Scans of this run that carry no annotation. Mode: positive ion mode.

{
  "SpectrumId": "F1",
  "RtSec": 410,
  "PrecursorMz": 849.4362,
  "ions": {"147.0806": 9, "309.1148": 100, "310.1180": 42, "311.1202": 15, "327.1245": 31, "328.1301": 17, "373.2330": 21, "374.2388": 9, "375.2485": 17, "376.2528": 9, "495.3434": 12, "497.3607": 26, "579.2903": 15, "581.2852": 11}
}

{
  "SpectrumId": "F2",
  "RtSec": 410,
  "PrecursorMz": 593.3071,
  "ions": {"119.0850": 10, "132.1719": 10, "134.0961": 10, "135.0588": 11, "207.1309": 10, "267.1518": 9, "295.0035": 11, "309.1952": 9, "473.2730": 21, "511.3342": 15, "533.2872": 38, "534.2963": 13, "578.3904": 9, "593.3080": 100}
}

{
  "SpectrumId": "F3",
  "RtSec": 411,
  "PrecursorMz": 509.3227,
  "ions": {"104.1101": 10, "175.1427": 9, "189.0911": 12, "201.1645": 8, "219.0964": 7, "219.1733": 9, "219.2057": 8, "231.1013": 17, "283.1711": 8, "309.1175": 13, "310.1198": 9, "343.2242": 8, "507.3315": 47, "509.3277": 100}
}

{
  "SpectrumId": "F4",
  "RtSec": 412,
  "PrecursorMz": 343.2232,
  "ions": {"95.0878": 21, "98.9788": 18, "107.0856": 33, "117.0726": 19, "119.0894": 20, "123.0770": 19, "131.0851": 21, "135.0774": 20, "137.0598": 100, "148.1176": 21, "156.0442": 19, "173.1267": 18, "179.1032": 20, "268.0504": 19}
}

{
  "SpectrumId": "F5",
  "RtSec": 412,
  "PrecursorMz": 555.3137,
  "ions": {"147.1226": 8, "180.0793": 7, "301.6964": 6, "345.2271": 9, "351.2596": 6, "378.3071": 6, "379.2743": 9, "410.2584": 7, "448.0724": 6, "495.3408": 20, "552.3575": 10, "553.2958": 7, "553.3549": 12, "555.3152": 100}
}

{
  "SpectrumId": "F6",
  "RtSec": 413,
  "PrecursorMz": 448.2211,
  "ions": {"115.0522": 18, "124.0881": 19, "151.0732": 17, "168.0788": 17, "176.9948": 16, "177.0875": 34, "191.1079": 16, "211.0014": 18, "220.0139": 18, "335.1709": 18, "385.2463": 19, "401.1632": 23, "412.2523": 18, "448.2220": 100}
}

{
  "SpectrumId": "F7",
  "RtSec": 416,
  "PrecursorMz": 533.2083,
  "ions": {"109.0997": 54, "149.1301": 51, "151.1116": 57, "175.1454": 44, "214.9691": 100, "216.9662": 67, "256.9842": 61, "258.9756": 48, "267.0005": 43, "275.2374": 71, "283.0247": 41, "299.0077": 90, "367.0737": 45, "473.2975": 52}
}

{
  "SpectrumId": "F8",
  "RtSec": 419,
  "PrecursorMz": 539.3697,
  "ions": {"113.0588": 14, "144.0410": 14, "168.0760": 18, "205.0145": 13, "233.1149": 21, "255.2111": 14, "329.2443": 79, "330.2386": 17, "371.2585": 28, "479.3505": 100, "480.3559": 45, "481.3663": 15, "537.4271": 19, "539.3712": 91}
}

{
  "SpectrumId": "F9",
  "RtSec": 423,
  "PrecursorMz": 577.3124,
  "ions": {"93.0670": 7, "137.0601": 7, "161.1343": 7, "247.1460": 7, "377.2439": 7, "425.2191": 8, "457.2729": 65, "458.2759": 21, "495.3450": 14, "496.3536": 8, "517.2911": 36, "518.2908": 17, "575.3156": 11, "577.3146": 100}
}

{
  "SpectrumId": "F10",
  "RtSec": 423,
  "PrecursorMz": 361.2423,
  "ions": {"95.0530": 22, "100.9387": 31, "104.9674": 96, "122.9790": 44, "135.1173": 20, "147.0758": 20, "163.0496": 20, "184.1294": 27, "190.0993": 21, "213.0504": 21, "227.1469": 25, "262.0664": 22, "295.1696": 31, "361.2443": 100}
}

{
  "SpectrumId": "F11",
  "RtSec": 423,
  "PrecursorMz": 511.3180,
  "ions": {"147.1167": 18, "184.0702": 18, "217.1517": 19, "236.1479": 18, "293.0929": 18, "299.2372": 21, "345.1881": 19, "353.3033": 18, "377.2122": 28, "435.1212": 17, "454.3931": 19, "468.3437": 33, "469.3452": 18, "511.3218": 100}
}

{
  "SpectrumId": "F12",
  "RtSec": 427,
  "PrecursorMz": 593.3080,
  "ions": {"137.0564": 8, "167.1026": 9, "250.2249": 8, "270.1534": 7, "289.1440": 7, "317.1503": 33, "318.1515": 34, "319.1580": 15, "320.1621": 9, "517.0831": 7, "533.3027": 12, "551.2491": 8, "556.3262": 8, "593.3089": 100}
}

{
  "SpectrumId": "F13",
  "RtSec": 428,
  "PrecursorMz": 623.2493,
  "ions": {"171.0801": 20, "311.1328": 20, "311.2115": 19, "317.1409": 27, "333.2047": 22, "334.2013": 20, "357.2375": 70, "545.2278": 24, "555.1991": 22, "563.2241": 20, "605.2379": 61, "620.4305": 24, "621.4447": 22, "623.2506": 100}
}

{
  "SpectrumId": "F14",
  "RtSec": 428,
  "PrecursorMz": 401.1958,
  "ions": {"107.0858": 16, "147.0420": 14, "159.0088": 100, "160.0046": 15, "190.0911": 18, "197.1300": 16, "203.0926": 15, "249.0677": 17, "305.0698": 15, "311.1376": 22, "311.2829": 17, "312.1694": 25, "313.1739": 29, "314.1499": 14}
}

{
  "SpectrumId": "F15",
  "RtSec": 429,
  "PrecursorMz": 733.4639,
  "ions": {"159.0081": 9, "263.1955": 4, "313.1802": 13, "399.2187": 100, "400.2212": 20, "401.2210": 8}
}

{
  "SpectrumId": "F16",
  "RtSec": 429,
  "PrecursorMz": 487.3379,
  "ions": {"210.9525": 8, "241.0519": 8, "323.1482": 8, "328.1438": 9, "331.1755": 10, "331.8386": 8, "347.2583": 10, "357.2372": 10, "369.1473": 8, "377.2131": 11, "453.2443": 8, "469.3152": 8, "484.3919": 9, "487.3403": 100}
}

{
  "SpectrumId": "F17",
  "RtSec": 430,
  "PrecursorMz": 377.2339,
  "ions": {"91.0559": 23, "105.0001": 25, "107.0078": 17, "108.0954": 16, "119.0161": 100, "120.0211": 17, "121.1028": 18, "131.0841": 18, "133.1006": 25, "139.0057": 16, "143.0827": 18, "153.0200": 18, "183.1114": 29, "325.1913": 17}
}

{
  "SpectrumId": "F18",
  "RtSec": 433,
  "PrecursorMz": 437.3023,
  "ions": {"137.0598": 3, "139.1107": 4, "168.9415": 3, "184.0778": 4, "190.1236": 4, "293.2219": 3, "316.1700": 3, "324.1321": 3, "331.1675": 3, "351.2222": 3, "363.2549": 3, "392.2837": 3, "393.2813": 3, "437.3021": 100}
}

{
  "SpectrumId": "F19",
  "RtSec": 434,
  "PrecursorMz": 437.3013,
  "ions": {"119.0827": 14, "131.0758": 15, "137.0621": 13, "156.0887": 14, "161.0910": 13, "189.0958": 14, "201.1313": 18, "209.0772": 15, "223.0319": 14, "231.1742": 14, "233.1544": 14, "389.2384": 16, "399.1998": 15, "437.3033": 100}
}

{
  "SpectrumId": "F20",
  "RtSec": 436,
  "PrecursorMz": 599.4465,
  "ions": {"109.1054": 17, "117.0696": 15, "121.1024": 17, "189.0195": 15, "189.0797": 15, "238.9520": 20, "299.1922": 15, "302.1150": 17, "348.1299": 17, "423.1979": 17, "427.1744": 15, "538.3585": 20, "597.3990": 19, "599.4520": 100}
}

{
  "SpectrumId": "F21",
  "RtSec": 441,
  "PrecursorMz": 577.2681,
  "ions": {"165.1328": 10, "168.0792": 8, "189.1266": 8, "205.1542": 9, "240.9131": 8, "294.8950": 9, "365.1550": 8, "495.3454": 100, "496.3481": 44, "497.3467": 18, "499.3578": 8, "535.2834": 9, "553.1532": 8, "575.4118": 20}
}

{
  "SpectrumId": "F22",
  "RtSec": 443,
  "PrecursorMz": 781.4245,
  "ions": {"175.0806": 6, "226.9502": 9, "311.2077": 6, "354.8763": 5, "401.2679": 100, "402.2728": 28, "404.2340": 10, "407.1548": 5, "417.2285": 5, "455.3058": 5, "483.3880": 5, "605.2620": 7, "606.2741": 5, "781.4319": 30}
}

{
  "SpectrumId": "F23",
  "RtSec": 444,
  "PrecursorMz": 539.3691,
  "ions": {"209.1152": 6, "259.1710": 9, "267.0806": 5, "283.7010": 4, "327.2296": 15, "401.2640": 5, "433.2012": 4, "475.2800": 6, "477.3343": 16, "479.3512": 38, "480.3529": 12, "481.3537": 6, "510.9780": 5, "539.3716": 100}
}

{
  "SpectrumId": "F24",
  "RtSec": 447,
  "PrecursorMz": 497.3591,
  "ions": {"226.9537": 3, "231.0999": 4, "276.1647": 3, "345.2408": 49, "346.2416": 14, "355.2105": 3, "355.2564": 8, "356.2666": 3, "372.2546": 6, "479.3521": 4, "481.3650": 10, "482.3477": 3, "495.3451": 12, "497.3611": 100}
}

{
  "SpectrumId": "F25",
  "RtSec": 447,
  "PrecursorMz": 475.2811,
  "ions": {"133.1006": 9, "157.0107": 10, "175.1678": 9, "192.0059": 10, "194.1102": 10, "210.0951": 10, "228.1201": 9, "244.1395": 10, "249.1780": 9, "341.2142": 9, "357.3028": 11, "459.1747": 10, "473.3210": 15, "475.2819": 100}
}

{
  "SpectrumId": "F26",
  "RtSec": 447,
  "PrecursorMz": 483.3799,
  "ions": {"111.1163": 10, "147.0688": 12, "184.9056": 12, "201.1604": 10, "218.0440": 10, "231.0814": 11, "252.9494": 11, "279.2141": 15, "331.2701": 14, "345.1744": 14, "443.3092": 12, "481.2994": 13, "481.3660": 33, "483.3813": 100}
}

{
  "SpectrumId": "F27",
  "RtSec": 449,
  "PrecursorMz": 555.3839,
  "ions": {"110.9610": 12, "265.1036": 12, "267.1555": 14, "282.2213": 14, "291.2322": 11, "333.2575": 13, "341.1870": 20, "341.2431": 13, "353.3333": 12, "478.2647": 12, "495.3481": 18, "498.3572": 13, "553.3423": 19, "555.3845": 100}
}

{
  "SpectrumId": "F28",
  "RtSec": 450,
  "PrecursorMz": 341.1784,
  "ions": {"91.0524": 16, "110.9757": 16, "111.9842": 22, "112.0030": 14, "119.0851": 14, "131.0868": 15, "167.0432": 20, "183.0324": 24, "205.0552": 18, "206.0598": 16, "207.0688": 17, "223.0692": 16, "224.0604": 14, "341.1757": 100}
}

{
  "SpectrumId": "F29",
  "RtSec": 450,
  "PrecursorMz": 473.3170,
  "ions": {"95.0897": 20, "157.1000": 10, "163.1132": 9, "165.1222": 9, "181.1188": 10, "233.1464": 9, "237.1924": 9, "304.2343": 18, "325.2063": 10, "337.2691": 13, "341.1787": 100, "342.1812": 24, "345.2321": 9, "399.1964": 9}
}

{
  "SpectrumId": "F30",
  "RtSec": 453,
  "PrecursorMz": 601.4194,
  "ions": {"151.1317": 10, "161.0916": 10, "184.0730": 10, "285.1715": 10, "317.1768": 10, "323.1957": 100, "333.2107": 10, "335.1805": 14, "340.1892": 10, "341.1891": 10, "347.1985": 10, "387.2126": 11, "518.3379": 9, "560.3333": 12}
}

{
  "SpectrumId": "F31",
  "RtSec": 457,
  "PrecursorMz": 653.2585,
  "ions": {"565.2370": 25, "566.2553": 100, "567.2555": 44, "568.2424": 24, "579.2211": 25, "580.2361": 28, "593.2395": 97, "594.2429": 39, "621.2219": 22, "622.2484": 23, "623.2523": 22, "625.2631": 25, "626.2720": 38, "653.2549": 69}
}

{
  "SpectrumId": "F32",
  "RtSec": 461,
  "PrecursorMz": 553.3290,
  "ions": {"153.1244": 6, "163.1085": 10, "163.1425": 7, "185.1432": 8, "187.1117": 6, "203.1376": 9, "274.1385": 6, "311.2985": 6, "419.3308": 7, "439.3212": 8, "547.2955": 6, "550.2470": 17, "551.2630": 10, "553.3304": 100}
}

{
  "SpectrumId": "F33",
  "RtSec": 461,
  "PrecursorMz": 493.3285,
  "ions": {"133.1010": 12, "135.1130": 5, "149.1333": 9, "162.1107": 6, "176.1156": 15, "177.1192": 6, "187.0723": 12, "193.1237": 6, "193.1582": 6, "213.1633": 5, "245.1890": 7, "417.3430": 5, "449.3207": 5, "493.3286": 100}
}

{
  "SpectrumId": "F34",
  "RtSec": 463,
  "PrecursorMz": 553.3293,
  "ions": {"109.0966": 8, "167.1022": 7, "177.1668": 6, "217.0805": 6, "253.1385": 6, "299.1961": 100, "300.1943": 11, "401.2266": 6, "415.2812": 9, "513.2740": 8, "535.5771": 9, "550.2480": 8, "551.2686": 7, "553.3273": 63}
}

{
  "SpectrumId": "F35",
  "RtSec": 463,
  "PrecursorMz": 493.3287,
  "ions": {"107.0864": 9, "119.0893": 9, "163.1487": 9, "165.1707": 11, "187.0671": 12, "203.1234": 10, "215.1787": 9, "219.1055": 13, "245.1902": 14, "299.1919": 13, "307.2072": 9, "327.2405": 11, "464.2277": 10, "493.3331": 100}
}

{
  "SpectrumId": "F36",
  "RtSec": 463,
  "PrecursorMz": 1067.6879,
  "ions": {"109.0987": 6, "273.1080": 5, "387.2310": 6, "389.2269": 5, "484.3239": 5, "553.1516": 5, "553.3284": 100, "554.3331": 25, "554.4670": 7, "555.3265": 15, "556.3464": 8, "605.0876": 6, "653.2558": 6, "753.3929": 6}
}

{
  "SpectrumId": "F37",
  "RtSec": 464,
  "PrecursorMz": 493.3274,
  "ions": {"155.0985": 27, "161.1291": 24, "177.0919": 23, "197.1269": 24, "204.1800": 25, "214.0680": 28, "217.1040": 46, "275.1710": 25, "299.1941": 28, "301.1405": 24, "331.2039": 33, "351.1963": 23, "423.2327": 24, "493.3318": 100}
}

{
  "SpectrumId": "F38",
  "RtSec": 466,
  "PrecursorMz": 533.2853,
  "ions": {"199.0314": 55, "199.1494": 44, "217.2007": 44, "229.1364": 43, "246.1361": 44, "294.0404": 53, "295.1916": 44, "299.1988": 52, "419.3212": 44, "452.0663": 44, "477.3350": 75, "519.4561": 46, "523.2368": 47, "533.2866": 100}
}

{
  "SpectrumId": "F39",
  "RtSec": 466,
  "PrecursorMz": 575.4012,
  "ions": {"175.9530": 18, "201.0553": 17, "235.2164": 18, "241.2368": 19, "290.1527": 17, "293.1367": 20, "299.1957": 100, "300.1964": 44, "356.8992": 18, "427.2466": 27, "439.3443": 18, "495.3430": 18, "538.7737": 18, "573.3763": 20}
}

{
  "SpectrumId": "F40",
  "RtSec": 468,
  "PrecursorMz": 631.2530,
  "ions": {"531.2441": 11, "533.2517": 12, "537.2284": 23, "538.2296": 17, "555.2406": 43, "556.2400": 23, "572.2401": 14, "581.2153": 50, "582.2198": 23, "587.2672": 35, "599.2238": 13, "613.2463": 17, "614.2466": 15, "631.2560": 100}
}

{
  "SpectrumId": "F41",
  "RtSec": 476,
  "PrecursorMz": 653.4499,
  "ions": {"167.0871": 7, "325.2104": 17, "326.2137": 14, "349.2101": 100, "350.2132": 23, "357.2082": 7, "395.1276": 7, "483.3860": 13, "549.2512": 9, "566.2607": 9, "575.2274": 7, "578.2717": 8, "635.2531": 8, "636.2569": 9}
}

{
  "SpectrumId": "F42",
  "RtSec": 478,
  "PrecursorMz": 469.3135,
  "ions": {"104.1081": 19, "168.1045": 15, "200.9509": 13, "209.0803": 13, "227.0955": 16, "256.0918": 20, "287.1231": 21, "318.1122": 16, "319.2029": 16, "338.2126": 15, "341.2020": 16, "421.3612": 14, "431.2476": 16, "469.3117": 100}
}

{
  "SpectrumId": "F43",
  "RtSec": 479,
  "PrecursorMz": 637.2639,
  "ions": {"528.2165": 9, "559.2349": 69, "560.2394": 48, "561.2439": 8, "587.2309": 35, "588.2349": 16, "589.2437": 11, "610.2748": 9, "619.2567": 100, "620.2646": 35, "621.2657": 17, "635.2612": 12, "635.4129": 9, "637.2682": 39}
}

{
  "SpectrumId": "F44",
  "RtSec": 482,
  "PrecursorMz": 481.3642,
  "ions": {"191.1030": 11, "257.1454": 4, "311.2363": 5, "313.2483": 4, "314.2483": 5, "327.2279": 68, "328.2313": 19, "329.2286": 4, "329.2497": 4, "395.2853": 5, "461.3402": 8, "462.3341": 4, "479.3496": 62, "481.3645": 100}
}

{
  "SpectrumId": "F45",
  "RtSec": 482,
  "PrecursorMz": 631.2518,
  "ions": {"293.1570": 31, "511.2410": 26, "537.2262": 87, "538.2275": 45, "539.2366": 26, "555.2431": 42, "556.2320": 38, "572.2366": 30, "581.2145": 40, "587.2628": 39, "613.2471": 48, "614.2437": 41, "629.3866": 41, "631.2508": 100}
}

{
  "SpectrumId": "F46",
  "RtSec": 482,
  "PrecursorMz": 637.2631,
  "ions": {"117.0695": 24, "158.9662": 21, "220.1996": 21, "299.1915": 30, "339.3076": 23, "349.2216": 21, "517.2990": 27, "559.2278": 100, "587.2325": 26, "619.2544": 92, "620.2625": 40, "620.3550": 23, "635.2560": 39, "635.4028": 40}
}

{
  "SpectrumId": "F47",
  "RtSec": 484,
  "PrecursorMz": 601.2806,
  "ions": {"121.0960": 13, "262.9242": 13, "265.2042": 13, "308.0980": 13, "338.1219": 13, "384.0545": 14, "465.3271": 13, "466.3495": 13, "493.2568": 12, "503.3279": 14, "519.3453": 16, "521.3243": 100, "522.3215": 38, "598.2938": 12}
}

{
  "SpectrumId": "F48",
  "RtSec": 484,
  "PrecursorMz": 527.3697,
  "ions": {"140.1431": 2, "142.9440": 2, "226.9455": 2, "303.1962": 2, "325.2115": 2, "326.2207": 2, "359.1435": 2, "377.2238": 2, "395.1901": 2, "400.2805": 2, "451.3175": 2, "456.3157": 2, "524.3976": 2, "527.3705": 100}
}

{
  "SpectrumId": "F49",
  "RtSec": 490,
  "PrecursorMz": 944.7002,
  "ions": {"309.1244": 4, "482.3741": 6, "483.3444": 100, "484.3449": 38, "484.4149": 4, "485.3564": 26, "486.3673": 13, "487.3550": 5, "637.3102": 5}
}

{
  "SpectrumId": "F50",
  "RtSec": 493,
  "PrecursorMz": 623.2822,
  "ions": {"351.2210": 10, "460.2290": 10, "503.3184": 13, "531.2429": 11, "532.2357": 10, "535.2371": 11, "559.2368": 12, "563.3517": 16, "591.2621": 36, "592.2665": 11, "605.2431": 13, "621.2786": 25, "621.3898": 13, "623.2783": 100}
}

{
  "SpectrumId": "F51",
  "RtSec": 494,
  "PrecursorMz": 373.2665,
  "ions": {"104.9937": 100, "132.9629": 32, "151.0047": 32, "156.1144": 68, "181.0802": 33, "223.0984": 32, "283.0852": 55, "305.1608": 57, "307.2154": 40, "327.1178": 50, "355.2545": 46, "356.2506": 58, "358.2141": 40, "371.2273": 33}
}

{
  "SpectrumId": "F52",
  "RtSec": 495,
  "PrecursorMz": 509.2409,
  "ions": {"135.0043": 15, "159.1228": 12, "179.0748": 13, "182.0512": 13, "198.9623": 12, "333.2732": 17, "351.1271": 14, "352.2692": 11, "367.1133": 11, "373.2707": 100, "374.2685": 44, "427.2627": 12, "433.2443": 11, "490.3014": 11}
}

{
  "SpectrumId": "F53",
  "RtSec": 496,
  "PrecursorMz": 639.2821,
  "ions": {"158.9645": 23, "301.2166": 21, "302.2301": 17, "517.3239": 17, "537.4047": 14, "553.1490": 15, "575.2857": 14, "581.2476": 32, "582.2598": 22, "621.2774": 32, "637.2770": 16, "637.3303": 17, "637.4249": 50, "639.2836": 100}
}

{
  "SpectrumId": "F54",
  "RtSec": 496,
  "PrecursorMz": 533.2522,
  "ions": {"181.0802": 13, "301.1965": 13, "401.3079": 11, "403.2758": 11, "464.3367": 11, "467.3220": 11, "496.8177": 11, "505.2727": 14, "515.2463": 86, "516.2472": 23, "516.6858": 12, "517.2457": 16, "531.3590": 11, "533.2570": 100}
}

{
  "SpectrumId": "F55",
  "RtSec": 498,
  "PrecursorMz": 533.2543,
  "ions": {"109.0261": 16, "204.1801": 15, "219.1440": 17, "279.2412": 15, "313.2068": 15, "331.2126": 22, "415.3088": 15, "465.3893": 18, "515.1338": 17, "515.2452": 78, "516.2441": 17, "517.2450": 21, "531.4100": 25, "533.2572": 100}
}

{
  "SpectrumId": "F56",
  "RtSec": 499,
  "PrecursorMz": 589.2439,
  "ions": {"176.0379": 14, "191.1077": 14, "341.1072": 16, "369.1588": 15, "453.3376": 15, "479.3448": 18, "521.3094": 16, "529.2093": 18, "529.2642": 13, "533.2522": 32, "543.2420": 13, "545.2532": 17, "587.2211": 30, "589.2453": 100}
}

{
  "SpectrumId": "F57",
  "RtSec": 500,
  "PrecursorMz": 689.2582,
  "ions": {"226.9517": 4, "345.1996": 5, "347.2659": 4, "395.2761": 4, "598.2123": 6, "601.2448": 11, "601.3306": 4, "602.2474": 25, "603.2513": 14, "623.2654": 10, "657.2297": 17, "658.2386": 11, "685.4199": 5, "689.2606": 100}
}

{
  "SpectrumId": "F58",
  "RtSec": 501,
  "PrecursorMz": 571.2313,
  "ions": {"137.1301": 13, "155.0740": 16, "175.9614": 13, "252.1839": 13, "273.1088": 14, "301.2052": 35, "464.1732": 15, "491.3091": 45, "492.3154": 18, "499.3088": 14, "510.2840": 14, "537.2657": 13, "545.9080": 15, "571.2314": 100}
}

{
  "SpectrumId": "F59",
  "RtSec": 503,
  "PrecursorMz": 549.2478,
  "ions": {"142.9346": 29, "173.1214": 18, "327.2295": 33, "428.3185": 19, "448.2325": 19, "476.2253": 23, "477.2670": 49, "487.3685": 18, "504.2566": 22, "505.2587": 23, "521.2614": 33, "522.2605": 33, "547.4283": 28, "549.2552": 100}
}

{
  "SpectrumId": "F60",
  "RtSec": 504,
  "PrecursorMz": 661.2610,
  "ions": {"249.1615": 5, "377.2417": 100, "378.2444": 21, "379.2467": 8, "389.2350": 5, "503.2466": 5, "570.2110": 5, "570.2225": 4, "585.2583": 5, "629.2314": 11, "630.2448": 8, "658.3904": 5, "659.2436": 7, "659.4189": 4}
}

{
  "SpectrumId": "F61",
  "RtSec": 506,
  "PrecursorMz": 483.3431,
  "ions": {"111.1120": 12, "172.1203": 14, "177.1646": 11, "184.0113": 21, "204.0723": 13, "290.2313": 12, "307.0858": 12, "321.1969": 16, "327.2274": 12, "339.2096": 11, "342.1998": 12, "397.3185": 12, "481.3641": 35, "483.3461": 100}
}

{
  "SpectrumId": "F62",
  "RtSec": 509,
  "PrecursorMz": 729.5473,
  "ions": {"158.9623": 11, "226.9519": 12, "313.2151": 9, "319.1247": 10, "449.3117": 9, "457.1754": 8, "459.1860": 10, "466.2324": 10, "558.2936": 9, "589.5575": 11, "646.2149": 8, "669.2739": 10, "716.1572": 9, "729.5493": 100}
}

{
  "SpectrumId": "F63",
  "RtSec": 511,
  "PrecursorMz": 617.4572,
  "ions": {"125.0921": 12, "179.0847": 11, "205.1567": 11, "258.9056": 10, "281.1889": 11, "327.2572": 10, "331.1824": 12, "347.2171": 11, "491.3045": 11, "499.3302": 12, "535.3466": 12, "536.3749": 11, "557.3353": 12, "617.4605": 100}
}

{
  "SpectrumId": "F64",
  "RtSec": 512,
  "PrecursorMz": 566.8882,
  "ions": {"123.1102": 34, "135.1168": 31, "158.9633": 83, "215.1031": 33, "226.9514": 100, "338.8867": 29, "340.1482": 30, "404.2945": 35, "408.9215": 28, "509.3628": 78, "510.3622": 47, "565.2361": 33, "565.2754": 50, "565.3641": 28}
}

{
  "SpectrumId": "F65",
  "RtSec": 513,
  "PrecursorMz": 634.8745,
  "ions": {"110.0717": 17, "128.1241": 17, "174.0891": 19, "226.9519": 100, "281.0955": 18, "301.2129": 20, "302.2188": 19, "309.1150": 23, "334.2171": 36, "353.2545": 19, "503.4076": 19, "521.2362": 20, "569.3849": 17, "632.4930": 18}
}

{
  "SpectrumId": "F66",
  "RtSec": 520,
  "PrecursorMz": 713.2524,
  "ions": {"134.1054": 12, "401.2348": 15, "489.2287": 14, "607.2291": 47, "607.3011": 16, "608.2271": 27, "609.2501": 17, "645.2669": 100, "646.2747": 62, "647.2648": 17, "676.4756": 12, "709.8177": 12, "710.4754": 17, "711.4554": 13}
}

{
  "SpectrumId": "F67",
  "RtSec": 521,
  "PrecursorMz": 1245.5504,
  "ions": {"226.9529": 19, "270.9785": 15, "430.8977": 13, "608.2757": 23, "623.2878": 100, "624.2946": 58, "625.2860": 34, "646.2789": 13, "647.2745": 14, "819.5336": 13, "906.7822": 16, "1107.1735": 12, "1144.7484": 13, "1239.5469": 12}
}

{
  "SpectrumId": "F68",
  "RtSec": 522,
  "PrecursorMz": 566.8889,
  "ions": {"129.9872": 15, "158.9627": 44, "184.0714": 12, "226.9502": 100, "227.9597": 16, "228.9413": 20, "231.0571": 14, "239.9595": 15, "250.1118": 13, "267.2014": 14, "362.9299": 13, "429.1025": 14, "452.3427": 13, "501.3032": 14}
}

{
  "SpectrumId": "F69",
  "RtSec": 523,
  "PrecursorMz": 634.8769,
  "ions": {"144.0772": 17, "149.0620": 17, "159.1101": 14, "225.1305": 16, "226.9539": 100, "294.9434": 17, "343.2323": 27, "362.9251": 73, "365.1938": 16, "381.2992": 15, "426.8965": 17, "430.9132": 36, "600.8781": 16, "633.3527": 17}
}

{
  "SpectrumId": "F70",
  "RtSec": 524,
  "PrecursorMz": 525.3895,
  "ions": {"168.1337": 5, "277.2328": 5, "342.2670": 6, "379.1338": 6, "391.2536": 6, "459.3546": 7, "465.3705": 24, "466.3761": 9, "516.9805": 5, "522.5948": 6, "522.6250": 7, "523.3578": 6, "523.6111": 6, "525.3963": 100}
}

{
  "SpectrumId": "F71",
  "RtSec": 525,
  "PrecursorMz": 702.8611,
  "ions": {"86.0736": 16, "109.0993": 16, "220.1005": 15, "226.9524": 100, "227.9536": 16, "228.9531": 17, "265.9574": 15, "384.9219": 16, "404.9166": 15, "430.9207": 15, "488.9053": 15, "659.2808": 36, "660.2863": 16, "677.2957": 25}
}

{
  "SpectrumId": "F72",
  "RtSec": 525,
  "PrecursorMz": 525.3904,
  "ions": {"121.1007": 7, "125.1038": 8, "175.1417": 7, "215.1827": 9, "447.3754": 14, "462.3452": 7, "465.3724": 22, "466.3746": 27, "470.3821": 8, "507.3676": 7, "507.4274": 7, "510.3905": 7, "523.6099": 8, "525.3914": 100}
}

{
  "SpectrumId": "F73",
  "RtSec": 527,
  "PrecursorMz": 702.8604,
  "ions": {"155.0889": 15, "158.9605": 23, "217.9734": 12, "226.8862": 12, "226.9499": 100, "228.9524": 12, "336.9227": 13, "362.9228": 28, "363.1877": 14, "391.1897": 12, "393.3294": 15, "442.9026": 14, "566.8956": 14, "640.2808": 12}
}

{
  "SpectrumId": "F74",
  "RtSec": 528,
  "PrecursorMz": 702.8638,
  "ions": {"158.9609": 23, "200.9537": 12, "226.9495": 100, "262.9179": 11, "279.1906": 16, "294.9395": 11, "350.1536": 17, "362.9267": 21, "366.3958": 12, "393.3459": 18, "457.2234": 13, "634.2672": 15, "637.2809": 19, "700.5078": 12}
}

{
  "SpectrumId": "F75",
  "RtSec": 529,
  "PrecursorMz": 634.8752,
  "ions": {"151.1072": 9, "158.9611": 13, "164.9232": 9, "199.1724": 12, "201.1377": 9, "226.9507": 100, "251.0411": 9, "325.2412": 10, "341.2508": 9, "411.2961": 12, "513.1766": 15, "587.2391": 9, "603.2941": 10, "616.5298": 9}
}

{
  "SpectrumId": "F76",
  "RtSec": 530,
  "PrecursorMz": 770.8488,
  "ions": {"147.1220": 19, "226.9510": 100, "237.1534": 20, "242.9382": 16, "278.2176": 17, "329.1114": 19, "339.2029": 16, "362.9285": 48, "423.2444": 19, "425.3761": 17, "430.9178": 31, "431.9129": 17, "448.2764": 22, "767.6190": 23}
}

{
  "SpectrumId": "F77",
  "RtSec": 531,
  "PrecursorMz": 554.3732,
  "ions": {"94.1124": 17, "158.9664": 15, "200.9529": 15, "216.9374": 20, "227.9516": 17, "237.1408": 20, "350.8652": 15, "366.9064": 14, "373.9081": 14, "397.2195": 17, "523.3702": 16, "551.3368": 17, "552.4406": 21, "554.3770": 100}
}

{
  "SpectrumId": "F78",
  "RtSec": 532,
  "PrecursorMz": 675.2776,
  "ions": {"200.9517": 24, "336.9242": 19, "404.9205": 9, "555.2441": 8, "565.2810": 8, "584.2377": 17, "585.2420": 10, "587.2617": 35, "588.2722": 39, "589.2783": 8, "616.2643": 11, "643.2566": 47, "644.2605": 23, "675.2801": 100}
}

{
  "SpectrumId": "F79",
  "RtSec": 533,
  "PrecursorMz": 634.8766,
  "ions": {"157.0680": 17, "158.9625": 48, "226.9528": 100, "230.9240": 15, "234.1043": 18, "274.1592": 17, "289.1531": 20, "316.1886": 18, "336.9264": 15, "341.3868": 19, "360.2240": 15, "362.9272": 17, "518.3377": 20, "633.2817": 24}
}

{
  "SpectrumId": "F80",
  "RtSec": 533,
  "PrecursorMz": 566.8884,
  "ions": {"142.9397": 16, "158.9627": 31, "175.0782": 15, "224.1308": 15, "226.9504": 100, "227.9557": 17, "408.3952": 15, "496.3116": 15, "507.3814": 19, "532.3641": 30, "532.8096": 16, "532.8632": 40, "533.8575": 24, "565.3567": 17}
}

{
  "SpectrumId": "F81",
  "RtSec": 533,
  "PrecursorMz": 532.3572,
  "ions": {"126.0312": 18, "158.9642": 15, "226.9527": 19, "242.9499": 14, "247.2026": 16, "261.0078": 15, "294.1470": 23, "326.8994": 16, "362.9146": 16, "365.3124": 16, "442.4420": 15, "449.3044": 16, "492.3337": 15, "532.3599": 100}
}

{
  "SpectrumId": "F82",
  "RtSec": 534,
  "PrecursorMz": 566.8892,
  "ions": {"131.0490": 13, "150.9923": 11, "158.9618": 52, "184.0730": 12, "212.0932": 12, "223.1487": 14, "226.9508": 100, "277.0799": 14, "340.0976": 13, "504.2446": 17, "532.3668": 23, "533.3751": 13, "564.3006": 16, "564.5340": 11}
}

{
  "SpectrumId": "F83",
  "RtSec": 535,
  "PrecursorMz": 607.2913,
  "ions": {"200.9501": 7, "201.9687": 2, "226.9508": 4, "265.9572": 2, "336.9172": 4, "341.2065": 2, "346.9365": 2, "513.3439": 2, "533.2791": 2, "547.2750": 13, "548.2781": 2, "579.2982": 2, "605.2774": 4, "607.2928": 100}
}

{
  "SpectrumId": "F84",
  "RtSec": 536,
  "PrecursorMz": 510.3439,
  "ions": {"158.9670": 12, "164.1091": 11, "229.0290": 12, "239.9599": 9, "374.1742": 9, "378.2970": 8, "442.3422": 10, "445.3023": 9, "461.8401": 9, "463.3340": 9, "469.3325": 10, "507.3625": 8, "508.2971": 8, "510.3488": 100}
}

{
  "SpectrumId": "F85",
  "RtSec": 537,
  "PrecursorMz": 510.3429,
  "ions": {"90.9938": 73, "158.9657": 75, "226.9510": 93, "231.1721": 79, "244.0276": 97, "321.2125": 69, "334.2033": 100, "351.2159": 54, "432.9203": 54, "439.2248": 72, "469.3503": 73, "490.3488": 61, "508.3325": 55, "508.3639": 58}
}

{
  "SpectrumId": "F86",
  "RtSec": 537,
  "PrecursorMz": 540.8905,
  "ions": {"173.0800": 13, "200.9529": 100, "213.0246": 16, "226.9463": 13, "290.1333": 14, "337.1714": 16, "355.2856": 19, "407.0813": 13, "423.8747": 15, "453.3339": 14, "464.4094": 14, "471.2968": 13, "524.3225": 18, "538.4106": 12}
}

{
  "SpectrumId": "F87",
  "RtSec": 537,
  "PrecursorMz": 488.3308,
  "ions": {"150.1279": 6, "177.1277": 8, "200.9517": 19, "226.9531": 13, "253.0380": 7, "307.1629": 9, "329.2411": 8, "375.2911": 7, "442.3460": 9, "445.2766": 6, "448.3265": 7, "482.7195": 8, "485.2808": 8, "488.3334": 100}
}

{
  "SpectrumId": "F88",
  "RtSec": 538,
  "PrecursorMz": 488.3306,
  "ions": {"198.9557": 12, "200.0970": 8, "216.9160": 8, "218.9170": 9, "309.9411": 8, "317.2468": 13, "404.7585": 8, "407.0038": 9, "409.1546": 10, "446.3888": 11, "447.3102": 9, "485.3783": 12, "486.3540": 9, "488.3311": 100}
}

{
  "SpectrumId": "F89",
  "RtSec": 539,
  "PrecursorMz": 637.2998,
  "ions": {"179.0792": 11, "226.9501": 46, "329.2398": 18, "420.3326": 9, "517.3288": 21, "529.2587": 10, "545.2527": 42, "546.2524": 13, "573.2481": 15, "605.2740": 89, "606.2745": 29, "635.1519": 11, "635.4298": 12, "637.3014": 100}
}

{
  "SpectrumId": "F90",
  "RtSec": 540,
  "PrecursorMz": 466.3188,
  "ions": {"96.9383": 10, "155.1430": 9, "182.0986": 6, "187.0207": 6, "193.0823": 7, "226.9473": 10, "329.2437": 31, "331.2473": 9, "359.2154": 6, "395.3526": 7, "427.2688": 8, "463.3475": 7, "464.2579": 7, "466.3138": 100}
}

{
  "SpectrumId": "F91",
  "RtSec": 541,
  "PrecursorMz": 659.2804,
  "ions": {"136.1111": 16, "140.1502": 12, "156.0866": 15, "275.1877": 12, "317.2011": 12, "347.2580": 43, "359.2195": 17, "369.2396": 12, "370.2299": 11, "385.8855": 12, "521.3408": 12, "600.7930": 12, "657.4600": 16, "659.2822": 100}
}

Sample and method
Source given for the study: Scleractinia
MS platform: maXis
Preparation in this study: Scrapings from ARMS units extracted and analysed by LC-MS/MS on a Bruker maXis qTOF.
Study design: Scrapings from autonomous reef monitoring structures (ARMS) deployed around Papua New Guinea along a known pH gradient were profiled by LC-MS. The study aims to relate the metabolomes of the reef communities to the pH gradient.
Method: maXis qTOF LC-MS
Material: ARMS unit scrapings
Setting: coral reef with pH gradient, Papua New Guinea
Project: Papua New Guinea pH gradient ARMS
